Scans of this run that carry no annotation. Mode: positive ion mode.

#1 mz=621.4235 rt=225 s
(74.097,100%)  (183.162,53%)  (185.159,14%)  (147.186,11%)

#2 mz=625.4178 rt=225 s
(74.097,100%)  (185.160,35%)  (183.162,25%)  (147.186,9%)

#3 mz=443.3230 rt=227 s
(74.097,100%)  (211.145,30%)  (86.097,11%)  (57.071,10%)  (160.034,8%)  (385.172,7%)  (303.315,6%)  (370.238,5%)  (175.206,4%)  (385.471,4%)  (239.141,4%)

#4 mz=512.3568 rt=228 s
(74.097,100%)  (183.162,28%)  (185.159,8%)  (147.185,7%)

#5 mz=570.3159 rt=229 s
(132.055,100%)  (74.097,90%)  (134.052,27%)  (205.144,15%)  (96.079,12%)  (183.162,11%)  (147.185,6%)  (202.187,5%)  (243.119,5%)

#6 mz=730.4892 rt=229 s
(74.097,100%)  (183.162,94%)  (185.159,18%)  (147.186,14%)  (292.228,5%)

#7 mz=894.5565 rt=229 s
(183.162,100%)  (74.097,77%)  (185.159,32%)  (403.291,27%)  (401.295,17%)  (147.186,15%)  (294.226,8%)  (292.229,8%)  (405.289,5%)  (303.317,4%)

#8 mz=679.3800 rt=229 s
(132.055,100%)  (74.097,58%)  (183.163,22%)  (134.052,17%)  (205.145,15%)  (241.121,12%)  (350.187,10%)  (352.182,9%)  (185.159,8%)  (96.079,8%)  (243.119,6%)

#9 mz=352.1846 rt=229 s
(74.097,100%)  (132.055,33%)  (352.183,33%)  (105.034,16%)  (235.086,15%)  (183.091,15%)  (324.172,12%)  (207.092,11%)  (134.052,11%)  (303.324,10%)  (193.097,9%)  (96.079,7%)  (60.000,6%)  (76.950,5%)

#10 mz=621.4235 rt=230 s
(74.097,100%)  (183.162,53%)  (185.159,13%)  (147.186,9%)

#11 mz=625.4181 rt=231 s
(74.097,100%)  (185.159,32%)  (183.162,22%)  (147.186,9%)

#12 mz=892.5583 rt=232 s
(183.162,100%)  (74.097,75%)  (401.293,19%)  (185.159,15%)  (403.292,13%)  (147.186,11%)  (292.227,9%)  (221.037,9%)

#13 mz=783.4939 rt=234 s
(183.162,100%)  (74.097,91%)  (147.186,17%)  (185.160,17%)  (401.295,11%)  (292.226,7%)  (532.832,6%)  (115.918,6%)  (243.129,5%)  (553.764,5%)

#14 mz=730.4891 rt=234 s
(74.097,100%)  (183.162,92%)  (185.159,17%)  (147.186,13%)  (292.227,5%)

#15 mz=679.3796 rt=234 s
(132.055,100%)  (74.097,71%)  (183.163,26%)  (134.052,23%)  (205.144,17%)  (241.121,16%)  (218.959,12%)  (350.186,11%)  (96.079,9%)  (185.159,9%)  (243.118,8%)  (352.184,6%)  (147.185,5%)  (207.140,4%)

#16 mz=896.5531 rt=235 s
(74.097,100%)  (183.162,94%)  (185.159,53%)  (403.292,26%)  (147.186,19%)  (405.288,11%)  (184.166,8%)  (303.344,7%)  (401.295,7%)  (292.229,5%)  (294.225,4%)

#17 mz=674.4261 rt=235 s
(74.097,100%)  (183.162,85%)  (218.745,16%)  (185.159,13%)  (147.185,11%)

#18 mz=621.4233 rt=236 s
(74.097,100%)  (183.162,53%)  (185.159,13%)  (147.186,10%)

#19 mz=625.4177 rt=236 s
(74.097,100%)  (185.159,30%)  (183.162,21%)  (147.185,6%)

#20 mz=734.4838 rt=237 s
(74.097,100%)  (183.162,49%)  (185.159,49%)  (147.186,14%)  (184.165,4%)

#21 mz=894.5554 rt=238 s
(183.162,100%)  (74.097,74%)  (185.159,35%)  (403.291,26%)  (147.186,17%)  (401.296,14%)  (292.228,5%)

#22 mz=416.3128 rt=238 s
(74.097,100%)  (283.123,12%)  (57.071,10%)  (269.108,5%)

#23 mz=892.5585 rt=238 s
(183.162,100%)  (74.097,75%)  (401.294,21%)  (185.159,16%)  (147.185,14%)  (403.292,13%)  (292.228,9%)  (221.168,6%)

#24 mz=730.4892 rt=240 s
(74.097,100%)  (183.162,86%)  (185.159,18%)  (147.186,13%)  (292.228,4%)

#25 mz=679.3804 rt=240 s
(132.055,100%)  (74.097,60%)  (183.163,21%)  (134.052,19%)  (205.144,14%)  (241.122,13%)  (352.182,9%)  (350.188,8%)  (221.840,8%)  (243.117,7%)  (96.079,7%)  (147.185,6%)  (185.160,5%)

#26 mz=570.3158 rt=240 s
(132.055,100%)  (74.097,66%)  (134.052,26%)  (183.162,13%)  (96.079,12%)  (205.144,11%)  (241.121,8%)  (243.117,5%)  (303.318,5%)  (120.083,4%)  (337.867,4%)

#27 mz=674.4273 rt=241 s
(74.097,100%)  (183.162,75%)  (185.160,15%)  (147.186,14%)  (127.863,5%)  (430.781,4%)  (76.003,4%)  (72.050,4%)  (55.920,4%)  (83.047,4%)

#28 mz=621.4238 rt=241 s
(74.097,100%)  (183.162,56%)  (185.159,13%)  (147.186,10%)

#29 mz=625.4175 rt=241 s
(74.097,100%)  (185.160,38%)  (183.163,29%)  (147.186,10%)  (70.066,6%)  (221.772,4%)

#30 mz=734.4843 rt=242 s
(74.097,100%)  (183.163,51%)  (185.159,45%)  (147.186,14%)  (184.165,4%)

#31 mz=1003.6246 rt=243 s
(183.162,100%)  (74.097,55%)  (403.290,38%)  (401.292,32%)  (185.160,23%)  (303.330,18%)  (147.186,15%)  (248.160,7%)  (451.058,7%)  (77.091,5%)

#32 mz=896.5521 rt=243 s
(183.162,100%)  (74.097,97%)  (185.159,59%)  (403.293,25%)  (147.186,20%)  (405.285,11%)  (401.293,8%)  (294.227,4%)  (266.876,4%)  (184.165,4%)

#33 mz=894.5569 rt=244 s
(183.162,100%)  (74.097,81%)  (185.159,31%)  (403.292,27%)  (401.294,20%)  (147.186,13%)  (218.758,11%)  (294.225,7%)  (292.228,7%)  (303.332,4%)

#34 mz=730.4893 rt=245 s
(74.097,100%)  (183.162,91%)  (185.159,19%)  (147.186,14%)  (292.228,5%)

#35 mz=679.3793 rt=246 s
(132.055,100%)  (74.097,66%)  (134.052,21%)  (183.162,20%)  (218.972,14%)  (241.121,14%)  (205.144,13%)  (96.079,9%)  (350.185,7%)  (352.183,7%)  (243.119,6%)  (185.159,6%)  (674.710,4%)

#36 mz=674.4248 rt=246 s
(74.097,100%)  (183.162,72%)  (220.050,13%)  (185.160,10%)  (147.186,10%)  (570.283,5%)

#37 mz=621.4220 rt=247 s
(74.097,100%)  (621.419,83%)  (183.162,50%)  (185.159,12%)  (147.186,9%)

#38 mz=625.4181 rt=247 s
(74.097,100%)  (185.159,37%)  (183.163,25%)  (217.263,11%)  (147.185,9%)  (303.323,4%)

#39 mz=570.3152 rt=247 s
(132.055,100%)  (74.097,87%)  (134.052,26%)  (96.078,13%)  (183.162,13%)  (205.144,9%)  (303.319,8%)  (243.118,7%)  (241.121,6%)  (207.140,5%)  (57.071,5%)  (412.936,5%)  (65.048,5%)  (119.846,4%)

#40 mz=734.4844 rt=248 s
(74.097,100%)  (185.159,49%)  (183.163,47%)  (147.186,15%)  (70.066,4%)

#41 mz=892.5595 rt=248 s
(183.163,100%)  (74.097,73%)  (401.293,26%)  (403.292,16%)  (185.160,15%)  (147.186,13%)  (292.227,8%)

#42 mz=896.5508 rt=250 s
(74.097,100%)  (183.163,97%)  (185.159,56%)  (403.291,25%)  (147.185,21%)  (294.225,11%)  (401.293,9%)  (405.290,8%)  (184.165,6%)  (95.974,5%)  (292.226,4%)

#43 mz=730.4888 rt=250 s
(74.097,100%)  (183.162,83%)  (185.159,17%)  (147.186,12%)  (292.228,5%)

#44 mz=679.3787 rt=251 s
(132.055,100%)  (74.097,64%)  (183.162,25%)  (134.052,16%)  (241.122,14%)  (205.145,14%)  (96.079,12%)  (352.183,9%)  (243.118,8%)  (350.184,7%)  (147.185,7%)  (185.160,5%)

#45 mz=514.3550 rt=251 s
(74.097,100%)  (217.774,28%)  (185.159,19%)  (183.163,17%)  (303.328,7%)  (335.101,5%)  (70.066,5%)  (215.759,5%)  (415.442,4%)

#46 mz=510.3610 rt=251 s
(74.097,100%)  (183.163,36%)  (218.212,16%)  (147.185,5%)

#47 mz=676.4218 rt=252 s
(74.097,100%)  (183.162,66%)  (185.159,38%)  (147.186,17%)  (243.190,5%)  (130.003,5%)  (186.943,4%)  (267.793,4%)

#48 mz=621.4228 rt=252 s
(74.097,100%)  (183.162,47%)  (621.419,13%)  (185.159,12%)  (147.186,9%)

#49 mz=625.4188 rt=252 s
(74.097,100%)  (185.160,38%)  (183.163,26%)  (218.216,10%)  (147.186,10%)

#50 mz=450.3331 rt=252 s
(74.097,100%)  (120.081,20%)  (86.097,19%)  (57.071,11%)  (184.169,5%)  (303.331,5%)  (166.087,4%)  (212.164,4%)

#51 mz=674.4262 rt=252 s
(74.097,100%)  (183.162,76%)  (217.271,32%)  (185.159,19%)  (147.186,16%)  (303.314,6%)  (303.346,5%)

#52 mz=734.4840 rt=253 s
(74.097,100%)  (185.159,52%)  (183.162,49%)  (147.186,13%)  (294.224,5%)

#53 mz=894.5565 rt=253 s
(183.162,100%)  (74.097,81%)  (185.160,28%)  (403.291,21%)  (147.186,17%)  (401.294,16%)  (292.226,7%)  (294.224,6%)  (405.286,5%)  (184.165,4%)

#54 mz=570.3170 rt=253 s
(132.055,100%)  (74.097,71%)  (134.052,30%)  (96.079,20%)  (183.162,12%)  (205.144,9%)  (303.343,6%)  (274.830,5%)  (367.084,4%)

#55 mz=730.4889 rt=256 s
(74.097,100%)  (183.162,85%)  (185.159,16%)  (147.186,14%)  (292.229,4%)

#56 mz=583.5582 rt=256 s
(296.276,100%)  (114.072,30%)  (57.071,21%)  (71.086,19%)  (583.558,16%)  (270.279,12%)  (85.102,11%)  (295.280,5%)

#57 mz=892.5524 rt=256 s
(183.162,100%)  (74.097,75%)  (401.296,16%)  (147.186,15%)  (185.160,13%)  (403.293,11%)  (292.228,7%)

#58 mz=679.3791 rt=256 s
(132.055,100%)  (74.097,57%)  (183.163,23%)  (205.144,20%)  (134.052,19%)  (241.120,15%)  (303.323,12%)  (350.186,9%)  (243.117,8%)  (352.185,7%)  (96.079,5%)  (185.159,5%)  (207.141,5%)

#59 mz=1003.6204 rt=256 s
(183.162,100%)  (74.097,58%)  (403.291,27%)  (185.159,25%)  (401.292,17%)  (147.185,14%)  (761.506,7%)  (296.870,7%)  (250.198,6%)  (83.989,6%)  (303.340,6%)  (73.896,5%)

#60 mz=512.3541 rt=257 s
(74.097,100%)  (183.162,27%)  (217.275,18%)  (185.159,8%)  (147.186,6%)  (303.341,5%)

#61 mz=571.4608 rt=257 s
(244.263,100%)  (132.055,20%)  (74.097,17%)  (134.053,6%)  (555.148,6%)

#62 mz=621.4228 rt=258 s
(74.097,100%)  (183.162,43%)  (185.159,11%)  (147.186,8%)

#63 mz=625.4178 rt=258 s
(74.097,100%)  (185.159,36%)  (183.163,25%)  (70.066,11%)  (147.186,9%)

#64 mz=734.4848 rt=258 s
(74.097,100%)  (185.159,52%)  (183.162,51%)  (147.186,14%)  (294.227,4%)  (184.166,4%)

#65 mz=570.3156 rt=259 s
(132.055,100%)  (74.097,71%)  (134.052,19%)  (96.079,11%)  (303.333,11%)  (205.144,9%)  (183.162,9%)  (139.995,4%)  (185.159,4%)

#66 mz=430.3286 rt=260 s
(74.097,100%)  (303.328,14%)  (57.071,13%)  (302.171,9%)  (80.948,9%)  (426.350,9%)  (271.972,7%)  (86.097,7%)  (353.305,6%)  (124.843,6%)  (287.800,6%)  (101.939,6%)

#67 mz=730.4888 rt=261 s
(74.097,100%)  (183.162,99%)  (185.159,18%)  (147.186,14%)  (292.229,5%)

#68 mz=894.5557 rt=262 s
(183.163,100%)  (74.097,77%)  (185.160,28%)  (403.290,28%)  (401.295,16%)  (147.185,15%)  (221.752,11%)  (101.060,10%)  (294.222,7%)  (292.227,6%)  (311.378,4%)

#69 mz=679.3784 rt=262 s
(132.055,100%)  (74.097,64%)  (183.162,27%)  (134.052,21%)  (205.145,20%)  (241.121,16%)  (303.326,15%)  (350.187,13%)  (352.182,10%)  (243.118,9%)  (96.079,8%)  (207.141,7%)  (288.291,5%)

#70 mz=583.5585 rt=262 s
(296.276,100%)  (583.559,12%)  (114.072,11%)  (270.279,11%)  (57.071,6%)  (295.279,5%)

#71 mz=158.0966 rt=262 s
(158.097,100%)  (125.003,78%)  (97.008,24%)  (106.992,20%)  (78.998,8%)  (113.060,8%)  (72.082,7%)  (148.019,6%)

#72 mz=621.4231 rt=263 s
(74.097,100%)  (183.162,55%)  (185.159,14%)  (147.186,11%)

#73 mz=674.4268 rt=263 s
(59.050,100%)  (74.097,53%)  (183.163,40%)  (117.091,20%)  (185.160,8%)  (57.034,7%)  (175.133,6%)  (147.185,5%)  (115.076,4%)

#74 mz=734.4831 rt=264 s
(74.097,100%)  (183.162,53%)  (185.159,52%)  (147.185,14%)  (220.006,5%)  (184.165,5%)  (294.225,5%)

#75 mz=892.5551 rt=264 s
(183.162,100%)  (74.097,69%)  (401.293,24%)  (403.293,16%)  (147.186,16%)  (292.228,11%)  (185.160,11%)  (294.226,4%)

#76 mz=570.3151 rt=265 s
(132.055,100%)  (74.097,91%)  (134.052,25%)  (219.872,18%)  (96.079,13%)  (183.163,13%)  (205.144,10%)  (241.121,8%)  (70.066,5%)  (467.132,5%)  (234.183,5%)

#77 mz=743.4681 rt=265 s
(70.066,100%)  (295.165,21%)  (473.275,16%)  (74.097,10%)  (120.081,7%)  (93.115,6%)  (554.545,6%)

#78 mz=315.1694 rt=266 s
(184.076,100%)  (159.064,16%)  (303.321,14%)  (183.989,14%)  (158.060,12%)  (221.074,10%)  (80.948,9%)  (156.082,7%)  (155.994,7%)  (153.012,7%)  (297.280,7%)  (267.079,6%)  (269.077,6%)  (303.358,5%)

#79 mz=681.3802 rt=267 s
(132.055,100%)  (74.097,74%)  (134.052,46%)  (243.119,21%)  (183.162,20%)  (205.144,15%)  (207.142,13%)  (241.122,12%)  (352.184,12%)  (96.079,9%)  (303.323,7%)  (185.159,5%)  (147.185,5%)  (316.856,5%)

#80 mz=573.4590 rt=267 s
(244.263,100%)  (303.318,22%)  (74.097,11%)  (303.359,11%)  (132.055,10%)  (134.052,10%)  (303.852,7%)  (208.226,7%)  (554.955,6%)  (64.019,6%)  (255.315,5%)

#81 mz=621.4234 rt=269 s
(74.097,100%)  (183.162,54%)  (185.159,13%)  (147.186,10%)

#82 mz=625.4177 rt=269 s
(74.097,100%)  (185.159,35%)  (183.163,23%)  (147.187,8%)

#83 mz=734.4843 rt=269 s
(74.097,100%)  (185.159,49%)  (183.162,48%)  (147.186,14%)  (219.097,5%)  (294.224,4%)

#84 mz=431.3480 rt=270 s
(74.097,100%)  (106.050,11%)  (403.094,11%)  (57.071,10%)  (220.892,8%)  (60.045,8%)  (340.249,4%)

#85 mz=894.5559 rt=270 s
(183.162,100%)  (74.097,87%)  (185.159,33%)  (403.292,23%)  (147.186,15%)  (401.295,14%)  (292.228,8%)

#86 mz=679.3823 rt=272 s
(132.055,100%)  (74.097,63%)  (205.144,24%)  (183.163,23%)  (134.052,22%)  (241.122,17%)  (96.079,10%)  (350.187,10%)  (185.160,7%)  (243.119,5%)

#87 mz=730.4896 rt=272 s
(74.097,100%)  (183.162,86%)  (185.159,15%)  (147.186,13%)  (292.228,5%)

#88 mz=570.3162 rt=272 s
(132.055,100%)  (74.097,80%)  (57.034,32%)  (134.053,24%)  (183.162,13%)  (205.143,9%)  (96.079,7%)  (243.117,5%)  (227.070,5%)  (59.050,5%)  (317.762,5%)  (157.122,5%)  (303.322,5%)  (351.119,5%)

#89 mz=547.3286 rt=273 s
(331.180,100%)  (212.107,24%)  (410.124,7%)  (57.976,6%)  (59.047,5%)

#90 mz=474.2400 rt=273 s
(331.181,100%)  (212.107,39%)  (239.118,15%)  (220.238,14%)  (74.097,13%)  (331.139,7%)  (220.216,4%)

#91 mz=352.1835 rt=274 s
(74.097,100%)  (132.055,31%)  (134.052,23%)  (96.079,12%)  (95.086,8%)  (303.329,7%)  (143.970,7%)  (253.238,6%)  (194.092,6%)

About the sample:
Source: Bacillus subtilis
Treatment: asulam
Title: ChemProp2-Xenobiotic Metabolism
